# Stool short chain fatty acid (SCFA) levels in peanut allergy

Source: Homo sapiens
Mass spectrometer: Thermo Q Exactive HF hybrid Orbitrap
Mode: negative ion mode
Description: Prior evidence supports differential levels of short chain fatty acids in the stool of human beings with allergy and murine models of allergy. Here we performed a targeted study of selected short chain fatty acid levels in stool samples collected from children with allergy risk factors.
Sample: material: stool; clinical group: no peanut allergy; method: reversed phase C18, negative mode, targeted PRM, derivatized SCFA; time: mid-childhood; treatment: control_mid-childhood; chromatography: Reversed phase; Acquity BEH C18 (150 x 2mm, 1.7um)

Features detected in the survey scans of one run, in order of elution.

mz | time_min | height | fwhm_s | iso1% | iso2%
308.0999 | 6.07 | 1.5e4 | 7 | - | -
243.0886 | 6.07 | 1.4e4 | 8 | - | -
255.0735 | 6.07 | 1.4e4 | 7 | - | -
209.1039 | 6.07 | 1.4e4 | 3 | - | -
225.0548 | 6.07 | 1.3e4 | 5 | - | -
215.1047 | 6.07 | 1.3e4 | 9 | - | -
172.0708 | 6.07 | 1.2e4 | 13 | - | -
268.1052 | 6.08 | 1.3e4 | 2 | - | -
188.0672 | 6.08 | 1.1e4 | 3 | - | -
281.1157 | 6.08 | 1.2e4 | 2 | - | -
267.1101 | 6.08 | 1.2e4 | 4 | - | -
210.9400 | 6.08 | 1.1e4 | 7 | - | -
194.9268 | 6.08 | 1.0e4 | 2 | - | -
394.8911 | 6.08 | 9.3e3 | 2 | - | -
166.9070 | 6.08 | 9.0e3 | 2 | - | -
306.9190 | 6.09 | 1.3e4 | 13 | - | -
251.9952 | 6.09 | 1.3e4 | 8 | - | -
238.0840 | 6.09 | 1.3e4 | 3 | - | -
205.0839 | 6.09 | 1.3e4 | 12 | - | -
184.0357 | 6.09 | 1.2e4 | 7 | - | -
279.0848 | 6.09 | 1.1e4 | 4 | - | -
233.9845 | 6.09 | 1.5e4 | 12 | - | -
182.9210 | 6.10 | 2.6e4 | 10 | - | -
199.9208 | 6.10 | 1.7e4 | 33 | - | -
317.1004 | 6.11 | 1.4e4 | 7 | - | -
291.0737 | 6.11 | 1.1e4 | 2 | - | -
176.0934 | 6.11 | 1.4e4 | 16 | - | -
265.0845 | 6.11 | 1.2e4 | 3 | - | -
269.0893 | 6.12 | 1.4e4 | 6 | - | -
192.0601 | 6.12 | 1.4e4 | 7 | - | -
284.1266 | 6.12 | 1.3e4 | 5 | - | -
276.0740 | 6.12 | 1.3e4 | 5 | - | -
251.1049 | 6.12 | 1.2e4 | 5 | - | -
187.0385 | 6.12 | 1.1e4 | 5 | - | -
214.1094 | 6.12 | 1.1e4 | 4 | - | -
290.1009 | 6.12 | 1.0e4 | 3 | - | -
267.1101 | 6.12 | 9.9e3 | 3 | - | -
194.0929 | 6.12 | 1.5e4 | 4 | - | -
315.1214 | 6.12 | 1.3e4 | 6 | - | -
263.0786 | 6.12 | 1.3e4 | 2 | - | -
180.0601 | 6.12 | 1.3e4 | 10 | - | -
288.1216 | 6.12 | 1.3e4 | 4 | - | -
282.0844 | 6.13 | 1.4e4 | 13 | - | -
163.0697 | 6.13 | 1.4e4 | 3 | - | -
174.9145 | 6.13 | 1.2e4 | 6 | - | -
194.0759 | 6.13 | 1.1e4 | 2 | - | -
205.9658 | 6.13 | 1.0e4 | 5 | - | -
178.0251 | 6.13 | 1.0e4 | 2 | - | -
314.1009 | 6.13 | 1.7e4 | 5 | - | -
163.0254 | 6.13 | 1.6e4 | 6 | - | -
288.1103 | 6.13 | 1.4e4 | 7 | - | -
304.1053 | 6.13 | 1.3e4 | 4 | - | -
268.1053 | 6.13 | 1.2e4 | 2 | - | -
252.9162 | 6.13 | 1.1e4 | 5 | - | -
180.0519 | 6.14 | 1.3e4 | 2 | - | -
176.9513 | 6.14 | 1.1e4 | 2 | - | -
343.9062 | 6.14 | 9.2e3 | 5 | - | -
194.0452 | 6.15 | 1.5e4 | 24 | - | -
265.9106 | 6.15 | 2.2e4 | 114 | - | -
172.9405 | 6.16 | 1.1e4 | 4 | - | -
215.0338 | 6.16 | 9.8e3 | 2 | - | -
309.8564 | 6.16 | 9.6e3 | 2 | - | -
172.0720 | 6.16 | 1.1e4 | 2 | - | -
153.0489 | 6.16 | 1.5e4 | 3 | - | -
186.0435 | 6.16 | 1.1e4 | 4 | - | -
284.1266 | 6.16 | 1.1e4 | 1 | - | -
174.9962 | 6.17 | 1.1e4 | 2 | - | -
284.0890 | 6.17 | 3.6e4 | 7 | - | -
314.1373 | 6.17 | 1.5e4 | 5 | - | -
277.0943 | 6.17 | 1.5e4 | 6 | - | -
199.0387 | 6.17 | 1.5e4 | 13 | - | -
171.0305 | 6.17 | 1.4e4 | 4 | - | -
156.0769 | 6.17 | 1.2e4 | 7 | - | -
279.0847 | 6.17 | 1.2e4 | 2 | - | -
286.0948 | 6.17 | 1.2e4 | 3 | - | -
244.1203 | 6.17 | 1.1e4 | 2 | - | -
275.1264 | 6.17 | 1.1e4 | 4 | - | -
196.9212 | 6.17 | 1.0e4 | 4 | - | -
281.0893 | 6.17 | 9.2e3 | 2 | - | -
265.1307 | 6.18 | 1.3e4 | 4 | - | -
212.9825 | 6.18 | 1.3e4 | 5 | - | -
267.8481 | 6.18 | 1.2e4 | 3 | - | -
372.9017 | 6.19 | 1.1e4 | 3 | - | -
254.9169 | 6.19 | 1.0e4 | 2 | - | -
174.9144 | 6.19 | 1.1e4 | 2 | - | -
206.0758 | 6.20 | 1.4e4 | 5 | - | -
257.9136 | 6.20 | 1.3e4 | 22 | - | -
307.1161 | 6.20 | 1.2e4 | 3 | - | -
187.0385 | 6.20 | 1.2e4 | 2 | - | -
349.9375 | 6.20 | 1.2e4 | 7 | - | -
291.0849 | 6.20 | 1.1e4 | 4 | - | -
237.8878 | 6.20 | 1.1e4 | 2 | - | -
180.0519 | 6.20 | 1.1e4 | 2 | - | -
313.1057 | 6.20 | 1.5e4 | 2 | - | -
194.0759 | 6.20 | 1.3e4 | 2 | - | -
309.8701 | 6.20 | 1.2e4 | 5 | - | -
187.8729 | 6.20 | 1.2e4 | 2 | - | -
229.8740 | 6.20 | 1.2e4 | 4 | - | -
361.8725 | 6.20 | 1.0e4 | 2 | - | -
284.1266 | 6.22 | 1.5e4 | 6 | - | -
240.0737 | 6.22 | 1.4e4 | 2 | - | -
240.1000 | 6.22 | 1.4e4 | 6 | - | -
202.9284 | 6.22 | 1.2e4 | 8 | - | -
174.9963 | 6.22 | 1.2e4 | 2 | - | -
293.1005 | 6.22 | 1.5e4 | 12 | - | -
254.0896 | 6.22 | 1.4e4 | 2 | - | -
214.1094 | 6.22 | 1.1e4 | 4 | - | -
194.9268 | 6.22 | 1.0e4 | 6 | - | -
322.1521 | 6.22 | 1.0e4 | 3 | - | -
157.0861 | 6.22 | 9.0e3 | 2 | - | -
174.0301 | 6.23 | 2.0e4 | 4 | - | -
235.0947 | 6.23 | 1.7e4 | 17 | - | -
272.1154 | 6.23 | 1.5e4 | 9 | - | -
281.1157 | 6.23 | 1.4e4 | 5 | - | -
161.0557 | 6.23 | 1.4e4 | 2 | - | -
254.1047 | 6.23 | 1.4e4 | 2 | - | -
172.0720 | 6.23 | 1.3e4 | 2 | - | -
153.0489 | 6.23 | 1.3e4 | 2 | - | -
268.1054 | 6.23 | 1.3e4 | 3 | - | -
163.0697 | 6.23 | 1.2e4 | 5 | - | -
178.0807 | 6.23 | 1.2e4 | 2 | - | -
194.0928 | 6.23 | 1.2e4 | 3 | - | -
228.0988 | 6.23 | 1.2e4 | 4 | - | -
331.1162 | 6.23 | 1.2e4 | 1 | - | -
180.0601 | 6.23 | 1.2e4 | 11 | - | -
161.0541 | 6.23 | 1.1e4 | 1 | - | -
325.1168 | 6.23 | 1.1e4 | 3 | - | -
322.8868 | 6.23 | 1.1e4 | 7 | - | -
180.0519 | 6.23 | 1.0e4 | 2 | - | -
227.7934 | 6.23 | 1.2e4 | 15 | - | -
266.1161 | 6.23 | 1.1e4 | 3 | - | -
217.9614 | 6.23 | 1.1e4 | 4 | - | -
171.8312 | 6.23 | 1.2e4 | 3 | - | -
372.9017 | 6.24 | 9.8e3 | 2 | - | -
331.9326 | 6.24 | 1.1e4 | 5 | - | -
266.0783 | 6.25 | 3.1e4 | 5 | - | -
168.9886 | 6.25 | 2.6e4 | 91 | - | -
309.1219 | 6.25 | 1.2e4 | 5 | - | -
174.9143 | 6.25 | 1.2e4 | 2 | - | -
309.8566 | 6.25 | 1.2e4 | 3 | - | -
197.0826 | 6.25 | 1.1e4 | 8 | - | -
276.0739 | 6.25 | 1.2e4 | 4 | - | -
317.1004 | 6.25 | 1.2e4 | 2 | - | -
272.0901 | 6.25 | 1.1e4 | 2 | - | -
173.0227 | 6.25 | 8.9e3 | 2 | - | -
420.8415 | 6.26 | 1.2e4 | 2 | - | -
288.1215 | 6.26 | 1.1e4 | 2 | - | -
187.0386 | 6.26 | 1.0e4 | 2 | - | -
286.0948 | 6.26 | 8.9e3 | 2 | - | -
159.8929 | 6.26 | 1.2e4 | 2 | - | -
250.8874 | 6.26 | 9.8e3 | 2 | - | -
307.1051 | 6.27 | 2.1e4 | 6 | - | -
187.0811 | 6.27 | 1.3e4 | 1 | - | -
210.9400 | 6.27 | 1.2e4 | 6 | - | -
218.9340 | 6.27 | 9.0e3 | 3 | - | -
213.0627 | 6.27 | 1.6e4 | 24 | - | -
240.9285 | 6.27 | 1.4e4 | 6 | - | -
241.0498 | 6.27 | 1.3e4 | 3 | - | -
181.0514 | 6.27 | 1.1e4 | 3 | - | -
186.0435 | 6.27 | 1.0e4 | 1 | - | -
222.0782 | 6.28 | 1.1e4 | 4 | - | -
237.8879 | 6.28 | 1.1e4 | 3 | - | -
314.1009 | 6.28 | 1.0e4 | 6 | - | -
384.9357 | 6.28 | 9.9e3 | 2 | - | -
183.0881 | 6.28 | 1.2e4 | 3 | - | -
343.9062 | 6.28 | 1.0e4 | 3 | - | -
254.9170 | 6.28 | 9.7e3 | 3 | - | -
267.8481 | 6.28 | 9.6e3 | 3 | - | -
187.8882 | 6.28 | 9.5e3 | 3 | - | -
192.0602 | 6.29 | 1.3e4 | 7 | - | -
243.0886 | 6.29 | 1.1e4 | 2 | - | -
394.8910 | 6.29 | 1.0e4 | 2 | - | -
205.9659 | 6.29 | 1.3e4 | 11 | - | -
194.9268 | 6.29 | 1.1e4 | 4 | - | -
163.0697 | 6.30 | 1.3e4 | 5 | - | -
174.9963 | 6.30 | 1.1e4 | 7 | - | -
154.0136 | 6.30 | 2.2e4 | 6 | - | -
259.8162 | 6.30 | 1.5e4 | 10 | - | -
321.1142 | 6.30 | 1.5e4 | 5 | - | -
243.9468 | 6.30 | 1.4e4 | 34 | - | -
307.8906 | 6.30 | 1.1e4 | 10 | - | -
187.8730 | 6.30 | 1.1e4 | 2 | - | -
182.9209 | 6.31 | 2.5e4 | 6 | - | -
171.8313 | 6.31 | 1.4e4 | 7 | - | -
229.8740 | 6.31 | 9.8e3 | 6 | - | -
261.8510 | 6.32 | 2.5e4 | 157 | - | -
261.1344 | 6.32 | 1.4e4 | 14 | - | -
220.0724 | 6.32 | 1.8e4 | 23 | - | -
238.0838 | 6.32 | 1.7e4 | 19 | - | -
167.0647 | 6.32 | 1.7e4 | 5 | - | -
344.1108 | 6.32 | 1.6e4 | 7 | - | -
254.1047 | 6.32 | 1.5e4 | 6 | - | -
178.0808 | 6.32 | 1.4e4 | 2 | - | -
199.0388 | 6.32 | 1.3e4 | 6 | - | -
325.1169 | 6.32 | 1.2e4 | 4 | - | -
290.1009 | 6.32 | 1.1e4 | 2 | - | -
180.0519 | 6.32 | 1.1e4 | 4 | - | -
182.8993 | 6.33 | 1.6e4 | 63 | - | -
217.9615 | 6.33 | 1.3e4 | 8 | - | -
315.1213 | 6.33 | 1.3e4 | 5 | - | -
152.9774 | 6.33 | 1.1e4 | 2 | - | -
268.1053 | 6.33 | 1.1e4 | 4 | - | -
308.0998 | 6.33 | 1.0e4 | 2 | - | -
151.0252 | 6.34 | 1.3e4 | 16 | - | -
197.0828 | 6.34 | 1.3e4 | 8 | - | -
266.1161 | 6.34 | 1.3e4 | 6 | - | -
212.9825 | 6.34 | 1.3e4 | 9 | - | -
194.0929 | 6.34 | 1.2e4 | 5 | - | -
304.1165 | 6.34 | 1.2e4 | 2 | - | -
295.1060 | 6.34 | 1.0e4 | 2 | - | -
291.1213 | 6.34 | 1.7e4 | 40 | - | -
307.1162 | 6.34 | 1.4e4 | 6 | - | -
281.1157 | 6.34 | 1.4e4 | 6 | - | -
211.0622 | 6.34 | 1.4e4 | 3 | - | -
272.0902 | 6.34 | 1.4e4 | 5 | - | -
239.0684 | 6.34 | 1.4e4 | 6 | - | -
252.0891 | 6.34 | 1.4e4 | 6 | - | -
288.1216 | 6.34 | 1.1e4 | 2 | - | -
296.0895 | 6.34 | 1.1e4 | 7 | - | -
384.9356 | 6.35 | 9.5e3 | 3 | - | -
267.1101 | 6.35 | 1.6e4 | 7 | - | -
188.0653 | 6.35 | 1.6e4 | 23 | - | -
209.1039 | 6.35 | 1.5e4 | 9 | - | -
302.1008 | 6.35 | 1.4e4 | 7 | - | -
319.1161 | 6.35 | 1.4e4 | 6 | - | -
161.0553 | 6.35 | 1.4e4 | 6 | - | -
192.0601 | 6.35 | 1.3e4 | 6 | - | -
227.0936 | 6.35 | 1.2e4 | 5 | - | -
172.0711 | 6.35 | 1.1e4 | 7 | - | -
251.9952 | 6.36 | 1.4e4 | 14 | - | -
258.1109 | 6.36 | 1.2e4 | 5 | - | -
172.0720 | 6.36 | 1.2e4 | 2 | - | -
254.0897 | 6.36 | 1.5e4 | 9 | - | -
309.8566 | 6.36 | 1.1e4 | 5 | - | -
196.9213 | 6.36 | 1.0e4 | 2 | - | -
372.9019 | 6.36 | 9.5e3 | 2 | - | -
212.9788 | 6.36 | 3.4e4 | 96 | - | -
240.0738 | 6.36 | 1.4e4 | 17 | - | -
162.0494 | 6.36 | 1.4e4 | 28 | - | -
331.9326 | 6.36 | 1.4e4 | 3 | - | -
186.0435 | 6.36 | 1.4e4 | 6 | - | -
153.0490 | 6.36 | 1.3e4 | 9 | - | -
222.0782 | 6.36 | 1.3e4 | 2 | - | -
275.1264 | 6.36 | 1.2e4 | 3 | - | -
254.0792 | 6.36 | 1.2e4 | 2 | - | -
229.8740 | 6.36 | 1.0e4 | 3 | - | -
240.9285 | 6.37 | 1.1e4 | 2 | - | -
187.8730 | 6.37 | 1.1e4 | 2 | - | -
361.8725 | 6.37 | 1.1e4 | 5 | - | -
343.9061 | 6.37 | 9.7e3 | 5 | - | -
160.8918 | 6.38 | 1.4e4 | 23 | - | -
189.9233 | 6.38 | 1.3e4 | 13 | - | -
172.8671 | 6.38 | 1.3e4 | 18 | - | -
174.9142 | 6.38 | 1.2e4 | 3 | - | -
349.9376 | 6.39 | 1.3e4 | 8 | - | -
179.0648 | 6.39 | 1.6e4 | 17 | - | -
159.8930 | 6.39 | 1.2e4 | 3 | - | -
178.0808 | 6.39 | 1.3e4 | 10 | - | -
156.8942 | 6.39 | 1.2e4 | 29 | - | -
237.8879 | 6.39 | 1.1e4 | 3 | - | -
239.0683 | 6.40 | 1.7e4 | 15 | - | -
161.0348 | 6.40 | 1.4e4 | 18 | - | -
161.0547 | 6.40 | 1.4e4 | 5 | - | -
233.9845 | 6.40 | 1.4e4 | 22 | - | -
228.0988 | 6.40 | 1.3e4 | 3 | - | -
163.0697 | 6.40 | 1.3e4 | 6 | - | -
172.0720 | 6.40 | 1.3e4 | 2 | - | -
214.1094 | 6.40 | 1.3e4 | 4 | - | -
240.1001 | 6.40 | 1.3e4 | 7 | - | -
194.0759 | 6.40 | 1.2e4 | 9 | - | -
314.1374 | 6.40 | 1.1e4 | 2 | - | -
346.1270 | 6.40 | 1.1e4 | 6 | - | -
257.9136 | 6.40 | 1.1e4 | 10 | - | -
328.1166 | 6.40 | 1.6e4 | 14 | - | -
181.0514 | 6.40 | 1.5e4 | 11 | - | -
238.0733 | 6.40 | 1.5e4 | 6 | - | -
242.0787 | 6.40 | 1.4e4 | 7 | - | -
244.0950 | 6.40 | 1.3e4 | 3 | - | -
183.0881 | 6.40 | 1.3e4 | 3 | - | -
261.0993 | 6.40 | 1.2e4 | 2 | - | -
206.0759 | 6.40 | 1.0e4 | 3 | - | -
269.0894 | 6.40 | 9.7e3 | 3 | - | -
272.0792 | 6.41 | 1.5e4 | 12 | - | -
167.0647 | 6.41 | 1.4e4 | 3 | - | -
165.0297 | 6.41 | 1.4e4 | 3 | - | -
163.0258 | 6.41 | 1.4e4 | 3 | - | -
243.0886 | 6.41 | 1.4e4 | 9 | - | -
293.1006 | 6.41 | 1.3e4 | 20 | - | -
261.0741 | 6.41 | 1.3e4 | 2 | - | -
266.1161 | 6.41 | 1.3e4 | 6 | - | -
258.1108 | 6.41 | 1.3e4 | 11 | - | -
291.0847 | 6.41 | 1.1e4 | 3 | - | -
238.0580 | 6.41 | 1.2e4 | 4 | - | -
195.0598 | 6.41 | 1.1e4 | 2 | - | -
309.8564 | 6.42 | 9.8e3 | 2 | - | -
322.1521 | 6.43 | 1.5e4 | 3 | - | -
209.9264 | 6.43 | 1.3e4 | 8 | - | -
184.9181 | 6.43 | 9.4e3 | 6 | - | -
268.8798 | 6.43 | 1.8e4 | 30 | - | -
252.9163 | 6.43 | 1.5e4 | 13 | - | -
187.9282 | 6.43 | 1.3e4 | 5 | - | -
194.9268 | 6.43 | 1.2e4 | 2 | - | -
322.8869 | 6.43 | 1.1e4 | 5 | - | -
174.9966 | 6.43 | 1.1e4 | 3 | - | -
157.0861 | 6.43 | 1.0e4 | 2 | - | -
217.9615 | 6.43 | 9.8e3 | 1 | - | -
294.1288 | 6.43 | 2.5e4 | 5 | - | -
182.9210 | 6.43 | 2.5e4 | 7 | - | -
227.7935 | 6.43 | 1.3e4 | 7 | - | -
240.9285 | 6.43 | 9.3e3 | 2 | - | -
309.1220 | 6.44 | 1.4e4 | 4 | - | -
302.0784 | 6.44 | 1.1e4 | 3 | - | -
187.0385 | 6.44 | 1.0e4 | 3 | - | -
284.1413 | 6.44 | 4.7e4 | 5 | - | -
229.8740 | 6.44 | 9.1e3 | 5 | - | -
291.1102 | 6.45 | 1.8e4 | 9 | - | -
187.0812 | 6.45 | 1.6e4 | 7 | - | -
188.0655 | 6.45 | 1.5e4 | 9 | - | -
331.1162 | 6.45 | 1.2e4 | 2 | - | -
241.0729 | 6.45 | 1.5e4 | 5 | - | -
292.8725 | 6.45 | 1.3e4 | 11 | - | -
283.1058 | 6.45 | 1.2e4 | 2 | - | -
161.0551 | 6.45 | 1.2e4 | 3 | - | -
372.9016 | 6.45 | 1.0e4 | 5 | - | -
264.1004 | 6.46 | 1.5e4 | 6 | - | -
215.1047 | 6.46 | 1.5e4 | 13 | - | -
288.1216 | 6.46 | 1.2e4 | 2 | - | -
269.0894 | 6.46 | 1.2e4 | 3 | - | -
192.0601 | 6.46 | 1.1e4 | 6 | - | -
288.1103 | 6.46 | 1.9e4 | 7 | - | -
211.0619 | 6.46 | 1.8e4 | 8 | - | -
325.1169 | 6.46 | 1.4e4 | 5 | - | -
251.9952 | 6.46 | 1.4e4 | 6 | - | -
259.8162 | 6.46 | 1.4e4 | 6 | - | -
268.1055 | 6.46 | 1.4e4 | 3 | - | -
194.0929 | 6.46 | 1.3e4 | 5 | - | -
307.1162 | 6.46 | 1.3e4 | 5 | - | -
161.0551 | 6.46 | 1.2e4 | 6 | - | -
330.1322 | 6.46 | 1.2e4 | 2 | - | -
205.0839 | 6.46 | 1.2e4 | 3 | - | -
163.0260 | 6.46 | 1.2e4 | 2 | - | -
194.0758 | 6.46 | 1.2e4 | 4 | - | -
212.9825 | 6.46 | 1.1e4 | 5 | - | -
250.8874 | 6.47 | 1.1e4 | 3 | - | -
172.9406 | 6.47 | 1.2e4 | 2 | - | -
313.1057 | 6.48 | 1.6e4 | 6 | - | -
299.1263 | 6.48 | 1.6e4 | 16 | - | -
281.1157 | 6.48 | 1.5e4 | 3 | - | -
244.0950 | 6.48 | 1.4e4 | 13 | - | -
153.0489 | 6.48 | 1.3e4 | 3 | - | -
272.0793 | 6.48 | 1.2e4 | 2 | - | -
167.0647 | 6.48 | 1.2e4 | 4 | - | -
174.9961 | 6.48 | 1.1e4 | 2 | - | -
261.0994 | 6.48 | 1.1e4 | 2 | - | -
211.0468 | 6.48 | 1.1e4 | 1 | - | -
237.8878 | 6.48 | 9.0e3 | 2 | - | -
187.0732 | 6.48 | 2.1e4 | 13 | - | -
314.1010 | 6.48 | 1.3e4 | 6 | - | -
308.1268 | 6.48 | 1.2e4 | 2 | - | -
304.1165 | 6.48 | 1.2e4 | 4 | - | -
249.1105 | 6.48 | 1.2e4 | 3 | - | -
159.8930 | 6.48 | 1.2e4 | 4 | - | -
221.0789 | 6.48 | 1.2e4 | 7 | - | -
199.0468 | 6.48 | 1.1e4 | 4 | - | -
282.0731 | 6.49 | 1.7e4 | 5 | - | -
279.1101 | 6.49 | 1.5e4 | 9 | - | -
203.8439 | 6.49 | 1.9e4 | 45 | - | -
190.8878 | 6.49 | 1.4e4 | 20 | - | -
153.9323 | 6.49 | 1.0e4 | 2 | - | -
176.9514 | 6.50 | 1.0e4 | 2 | - | -
172.8671 | 6.50 | 9.7e3 | 3 | - | -
263.1501 | 6.50 | 9.6e3 | 2 | - | -
171.8312 | 6.50 | 1.7e4 | 10 | - | -
209.9264 | 6.50 | 1.4e4 | 18 | - | -
194.0452 | 6.50 | 1.3e4 | 10 | - | -
267.8481 | 6.50 | 1.2e4 | 2 | - | -
210.9400 | 6.50 | 1.2e4 | 8 | - | -
235.8611 | 6.50 | 8.8e3 | 1 | - | -
182.9210 | 6.51 | 2.5e4 | 5 | - | -
254.9170 | 6.51 | 9.9e3 | 4 | - | -
284.1267 | 6.51 | 1.3e4 | 16 | - | -
261.1345 | 6.51 | 1.2e4 | 7 | - | -
243.0886 | 6.51 | 1.5e4 | 4 | - | -
163.0255 | 6.51 | 1.4e4 | 2 | - | -
294.8703 | 6.51 | 1.3e4 | 16 | - | -
254.0896 | 6.51 | 1.3e4 | 10 | - | -
283.1058 | 6.51 | 1.2e4 | 2 | - | -
267.1101 | 6.51 | 1.1e4 | 6 | - | -
228.0988 | 6.51 | 1.1e4 | 1 | - | -
242.0788 | 6.51 | 1.0e4 | 2 | - | -
302.1008 | 6.52 | 1.6e4 | 13 | - | -
162.0494 | 6.52 | 1.4e4 | 8 | - | -
222.0782 | 6.52 | 1.4e4 | 11 | - | -
299.0900 | 6.52 | 1.1e4 | 4 | - | -
241.0498 | 6.52 | 1.1e4 | 3 | - | -
313.1168 | 6.52 | 1.1e4 | 2 | - | -
261.0994 | 6.52 | 1.3e4 | 2 | - | -
174.9143 | 6.52 | 1.1e4 | 3 | - | -
172.9406 | 6.53 | 1.4e4 | 3 | - | -
157.0861 | 6.53 | 9.2e3 | 2 | - | -
